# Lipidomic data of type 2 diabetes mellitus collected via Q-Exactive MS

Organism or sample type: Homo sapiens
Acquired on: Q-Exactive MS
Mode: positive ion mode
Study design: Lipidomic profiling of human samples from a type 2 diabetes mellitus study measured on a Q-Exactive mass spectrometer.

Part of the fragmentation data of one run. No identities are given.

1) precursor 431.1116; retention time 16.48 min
195.0361 100
116.9682 99
237.0827 76
134.9788 7
152.9891 4

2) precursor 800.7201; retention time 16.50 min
184.0732 100
564.6439 77
86.0970 15
565.6473 14
195.0361 12
116.9682 11
237.0825 10
124.9999 8

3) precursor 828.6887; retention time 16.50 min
184.0732 100
264.2683 39
86.0970 17
124.9999 9
828.6852 7
252.2683 6
648.6278 6
810.6822 5
630.6162 5
195.0360 4

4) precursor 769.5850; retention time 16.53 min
128.0706 100
471.2982 64
184.0732 15
141.0657 14
489.3087 10
472.3010 7
299.2131 5

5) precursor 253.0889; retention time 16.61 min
59.0611 100
116.9681 51
108.9268 46
195.0359 43
168.9838 33
132.9629 16
126.9373 7
211.0306 4
193.0031 4

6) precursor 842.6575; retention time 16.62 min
195.0360 100
184.0732 98
116.9681 71
86.0970 15
124.9999 10

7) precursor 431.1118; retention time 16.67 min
195.0359 100
116.9681 96
237.0826 73
134.9784 6

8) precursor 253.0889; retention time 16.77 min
59.0612 100
108.9268 61
116.9682 50
195.0360 43
168.9838 43
132.9628 16
126.9370 10
211.0306 5
193.0025 4
92.0213 4

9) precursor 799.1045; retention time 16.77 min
217.0177 100
411.0464 28
184.0733 22

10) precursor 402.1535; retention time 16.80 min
374.1471 100
241.0955 18
70.0534 14
402.1545 13
173.0208 12
83.0608 11
212.0682 8
375.1497 8
257.0892 8
69.0455 6
92.0196 5
216.0628 4
229.0953 4
359.1339 4
108.0811 4

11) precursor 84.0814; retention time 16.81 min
55.0550 100
84.0814 40
53.0030 13
80.0120 6

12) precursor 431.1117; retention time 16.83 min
195.0360 100
116.9681 100
237.0826 77
134.9787 7
152.9891 5

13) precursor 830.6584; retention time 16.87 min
195.0359 100
184.0731 81
116.9681 71
86.0969 13
124.9998 8
593.6785 7

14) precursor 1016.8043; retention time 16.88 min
308.2944 100
310.3100 90
282.2787 15
309.2978 7
311.3135 7
611.5388 5
609.5228 5
81.0704 4

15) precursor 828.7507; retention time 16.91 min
592.6747 100
195.0359 18
593.6780 16
237.0826 15
116.9681 14
184.0732 9

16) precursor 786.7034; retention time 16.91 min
592.6747 100
184.0731 26
593.6781 16
489.3932 7
599.5023 5
81.0704 5
86.0969 4
95.0860 4
67.0549 4

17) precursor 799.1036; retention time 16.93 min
217.0177 100
411.0465 27
184.0732 12

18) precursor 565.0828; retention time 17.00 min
195.0359 100
371.0538 73
116.9681 63
329.0067 9
268.9493 7
310.9960 6
118.9837 4

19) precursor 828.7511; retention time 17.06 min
592.6749 100
195.0360 41
116.9681 34
593.6780 16
237.0827 12
184.0732 11

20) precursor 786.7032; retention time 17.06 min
184.0732 100
592.6749 96
86.0970 17
593.6783 16
124.9999 9
195.0360 6
81.0704 5
116.9682 4

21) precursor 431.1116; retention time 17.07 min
195.0360 100
116.9681 93
237.0826 71
134.9786 8

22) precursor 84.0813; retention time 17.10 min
55.0550 100
84.0814 40
53.0030 40
76.9689 4

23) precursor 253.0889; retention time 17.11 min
59.0612 100
108.9268 69
116.9682 55
168.9838 53
195.0360 48
132.9629 19
126.9371 13
211.0303 6
150.9557 6
193.0029 5
92.0204 4
150.9731 4

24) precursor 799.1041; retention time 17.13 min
217.0177 100
411.0465 31
184.0732 17
262.2523 5

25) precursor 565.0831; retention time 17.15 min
195.0359 100
371.0537 71
116.9680 61
329.0070 9
268.9492 7
310.9966 6

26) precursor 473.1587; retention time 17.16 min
195.0358 100
116.9681 98
237.0824 75
134.9782 11
413.2663 5

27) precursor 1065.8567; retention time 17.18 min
324.3255 100
627.5338 25
195.0360 17
116.9681 14
325.3289 7
341.3047 5
628.5379 4

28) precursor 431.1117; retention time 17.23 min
195.0360 100
116.9681 93
237.0826 83
134.9785 7

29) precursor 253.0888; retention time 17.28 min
59.0612 100
108.9268 65
116.9681 58
168.9838 45
195.0360 44
132.9628 16
126.9371 11
211.0310 6
193.0032 4

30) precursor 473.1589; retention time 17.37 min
195.0360 100
116.9681 99
237.0826 91
134.9787 8
152.9888 4

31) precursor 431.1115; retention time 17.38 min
195.0359 100
116.9681 93
237.0825 65
134.9785 6

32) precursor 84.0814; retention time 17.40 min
55.0551 100
53.0031 35
84.0811 34
63.0204 4

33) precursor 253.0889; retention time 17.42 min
59.0612 100
108.9268 71
168.9839 56
116.9682 56
195.0360 49
132.9629 22
126.9371 11
150.9560 6
211.0306 5
150.9730 4

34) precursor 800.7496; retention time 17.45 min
264.2681 100
217.0177 33
782.7374 17
184.0732 17
502.4983 14
218.0212 11
82.0657 10
265.2719 6
412.0507 6
280.2628 5
411.0461 5
324.3253 4

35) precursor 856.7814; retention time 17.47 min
620.7060 100
195.0359 19
621.7093 18
116.9681 15
237.0827 15
68.9682 5

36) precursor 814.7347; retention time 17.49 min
620.7061 100
184.0732 51
621.7092 15
86.0969 8
68.9680 5
124.9999 5

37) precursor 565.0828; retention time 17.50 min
195.0359 100
116.9681 66
371.0538 64
329.0073 10
268.9494 7
310.9965 6
184.8559 5
118.9837 4

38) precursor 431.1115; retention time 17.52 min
195.0359 100
116.9681 89
237.0826 79
134.9784 7

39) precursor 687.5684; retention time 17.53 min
687.5654 100
319.2240 91
92.0236 5

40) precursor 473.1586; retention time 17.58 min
116.9681 100
195.0360 98
237.0827 81
134.9786 8
413.2624 5

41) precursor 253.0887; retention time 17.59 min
59.0611 100
108.9268 73
168.9838 51
116.9681 49
195.0359 47
132.9629 19
126.9372 12
211.0307 5

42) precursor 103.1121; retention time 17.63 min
61.0292 100
74.0970 60
53.0030 25
60.0451 22
58.0658 17
60.0532 16
60.0815 6
59.0499 6
72.0815 5

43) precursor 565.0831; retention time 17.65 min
195.0359 100
371.0538 64
116.9681 58
329.0066 8
268.9495 6
310.9961 6
118.9837 4

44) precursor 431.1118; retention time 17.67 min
116.9681 100
195.0360 99
237.0827 77
134.9786 8

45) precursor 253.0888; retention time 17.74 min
59.0612 100
108.9268 59
116.9681 50
195.0359 40
168.9837 40
132.9628 15
126.9370 9
211.0306 5

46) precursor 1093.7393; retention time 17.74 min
899.7081 100
900.7107 23
217.0175 15
619.4703 6
81.0704 5
195.0358 5
99.9693 4
621.4812 4

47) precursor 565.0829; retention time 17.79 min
195.0358 100
371.0537 66
116.9680 63
329.0066 10
268.9492 7
310.9962 6
118.9836 4

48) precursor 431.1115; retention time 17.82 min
116.9681 100
195.0360 98
237.0826 74
134.9785 7

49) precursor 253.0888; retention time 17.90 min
59.0612 100
108.9268 60
116.9681 49
168.9838 45
195.0360 44
132.9629 16
126.9372 10
211.0306 5
92.0207 4

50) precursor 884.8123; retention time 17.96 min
648.7373 100
195.0359 18
649.7397 17
237.0827 14
116.9681 12
72.0829 4

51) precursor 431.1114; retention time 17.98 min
195.0360 100
116.9681 94
237.0826 69
134.9783 7
92.0198 5

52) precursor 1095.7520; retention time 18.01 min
901.7234 100
902.7267 20
217.0177 15
621.4868 6
81.0705 4

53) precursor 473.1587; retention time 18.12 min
195.0358 100
116.9681 99
237.0825 83
134.9785 6
152.9890 5

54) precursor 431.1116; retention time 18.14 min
195.0359 100
116.9681 87
237.0826 77
134.9784 7

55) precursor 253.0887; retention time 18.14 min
59.0612 100
108.9268 81
168.9838 59
116.9681 57
195.0360 47
132.9629 17
126.9369 13
211.0305 9
150.9558 5
150.9732 4

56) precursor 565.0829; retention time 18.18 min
195.0359 100
371.0537 70
116.9681 62
329.0065 11
268.9495 7
310.9965 6
118.9838 5

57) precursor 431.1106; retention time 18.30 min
195.0360 100
116.9681 93
237.0827 79
134.9783 7
92.0227 6
194.0522 4

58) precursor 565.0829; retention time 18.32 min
195.0359 100
116.9681 63
371.0537 55
329.0068 8
268.9492 7
310.9961 6
118.9837 4

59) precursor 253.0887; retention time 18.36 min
59.0612 100
108.9268 61
116.9681 52
168.9838 46
195.0360 42
132.9630 12
126.9370 10
211.0307 5

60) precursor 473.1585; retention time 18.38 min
195.0359 100
116.9681 98
237.0825 77
134.9783 7

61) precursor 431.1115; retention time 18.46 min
195.0360 100
116.9681 91
237.0827 79
134.9785 7

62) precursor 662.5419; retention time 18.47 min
195.0360 100
116.9681 63
495.2661 22
296.3310 21
324.3615 16
439.2033 11
383.1385 9
468.5121 9
327.0766 8
607.3889 7
369.3510 5
551.3262 5
57.0706 5

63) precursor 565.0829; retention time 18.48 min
195.0360 100
371.0539 74
116.9681 58
329.0068 10
268.9499 6
310.9964 6

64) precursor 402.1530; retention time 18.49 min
374.1470 100
402.1518 22
241.0934 21
70.0533 16
83.0611 12
173.0207 11
105.0701 11
229.0947 10
212.0686 9
216.0636 9
257.0889 9
200.0680 8
198.0521 5
375.1498 5
359.1332 5
84.0686 4

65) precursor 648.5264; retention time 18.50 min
300.3257 100
195.0359 59
116.9682 38
57.0707 10
454.5000 8
71.0862 7
301.3290 7
92.0231 7

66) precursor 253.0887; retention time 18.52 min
59.0612 100
108.9268 72
168.9838 58
116.9681 46
195.0359 43
132.9630 18
126.9370 13
211.0304 6

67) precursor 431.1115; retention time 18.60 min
195.0360 100
116.9681 95
237.0826 70
134.9788 7
92.0219 6

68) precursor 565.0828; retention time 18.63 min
195.0360 100
371.0539 74
116.9681 65
329.0070 9
268.9498 6
118.9839 5
310.9967 5

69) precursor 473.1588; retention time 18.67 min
195.0360 100
116.9681 93
237.0827 73
134.9784 7

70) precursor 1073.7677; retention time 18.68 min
879.7388 100
217.0178 33
880.7429 20
81.0704 5
92.0225 4

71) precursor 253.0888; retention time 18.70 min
59.0612 100
108.9268 98
168.9838 71
116.9682 56
195.0360 44
132.9630 24
126.9371 19
211.0309 9
150.9737 5
90.9163 5

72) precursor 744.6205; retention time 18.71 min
550.5916 100
195.0360 90
116.9681 58
551.5937 14
282.3154 8
184.0734 8
92.0224 5
71.0862 4
58.0658 4
296.3310 4

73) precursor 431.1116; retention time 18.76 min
195.0360 100
116.9681 89
237.0827 80
134.9784 6

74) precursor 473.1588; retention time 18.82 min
195.0360 100
116.9681 87
237.0826 81
134.9785 7
